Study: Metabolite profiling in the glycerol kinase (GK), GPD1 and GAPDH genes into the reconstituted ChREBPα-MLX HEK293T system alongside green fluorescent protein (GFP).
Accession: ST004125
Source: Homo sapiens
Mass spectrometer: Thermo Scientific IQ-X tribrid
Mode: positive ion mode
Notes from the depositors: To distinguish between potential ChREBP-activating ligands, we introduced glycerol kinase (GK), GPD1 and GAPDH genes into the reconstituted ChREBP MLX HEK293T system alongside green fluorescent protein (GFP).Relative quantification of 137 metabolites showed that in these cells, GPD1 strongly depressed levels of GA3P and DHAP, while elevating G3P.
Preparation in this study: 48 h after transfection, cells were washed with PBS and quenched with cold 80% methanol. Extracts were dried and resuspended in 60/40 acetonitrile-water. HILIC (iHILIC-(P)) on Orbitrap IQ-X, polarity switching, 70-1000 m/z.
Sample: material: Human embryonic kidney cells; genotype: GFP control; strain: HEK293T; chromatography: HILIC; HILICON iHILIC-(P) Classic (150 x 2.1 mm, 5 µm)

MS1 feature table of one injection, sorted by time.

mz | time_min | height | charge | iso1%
174.059 | 1.96 | 1.8e5 | - | -
313.105 | 1.96 | 1.6e5 | - | -
328.187 | 1.96 | 1.5e5 | - | -
368.230 | 1.96 | 1.4e5 | - | -
233.096 | 1.96 | 1.3e5 | - | -
371.229 | 1.96 | 1.3e5 | - | -
247.154 | 1.96 | 1.3e5 | - | -
244.118 | 1.96 | 1.2e5 | - | -
294.155 | 1.96 | 1.1e5 | - | -
174.055 | 1.96 | 1.1e5 | - | -
221.096 | 1.96 | 7.8e4 | - | -
285.110 | 1.96 | 5.3e4 | - | -
550.388 | 1.98 | 5.2e5 | 1 | 30
506.361 | 1.98 | 4.7e5 | 1 | 26
452.278 | 1.98 | 4.3e5 | - | -
436.356 | 1.98 | 3.5e5 | - | -
179.128 | 1.98 | 2.4e5 | - | -
230.248 | 1.98 | 2.2e5 | - | -
194.048 | 1.98 | 2.0e5 | - | -
306.155 | 1.98 | 1.9e5 | - | -
320.171 | 1.98 | 1.8e5 | - | -
186.113 | 1.98 | 1.7e5 | - | -
332.182 | 1.98 | 1.4e5 | - | -
189.124 | 1.98 | 1.4e5 | - | -
152.107 | 1.98 | 1.2e5 | - | -
328.161 | 1.98 | 1.1e5 | - | -
433.209 | 1.98 | 9.6e4 | - | -
216.069 | 1.98 | 8.9e4 | - | -
494.361 | 1.98 | 8.6e4 | - | -
168.102 | 1.98 | 5.2e4 | - | -
400.343 | 2.01 | 6.8e5 | - | -
201.112 | 2.01 | 4.9e5 | - | -
210.076 | 2.01 | 4.4e5 | - | -
179.070 | 2.01 | 4.2e5 | - | -
376.155 | 2.01 | 3.0e5 | - | -
166.086 | 2.01 | 3.0e5 | - | -
184.133 | 2.01 | 2.6e5 | - | -
440.314 | 2.01 | 2.0e5 | - | -
568.341 | 2.01 | 2.0e5 | - | -
340.197 | 2.01 | 1.9e5 | - | -
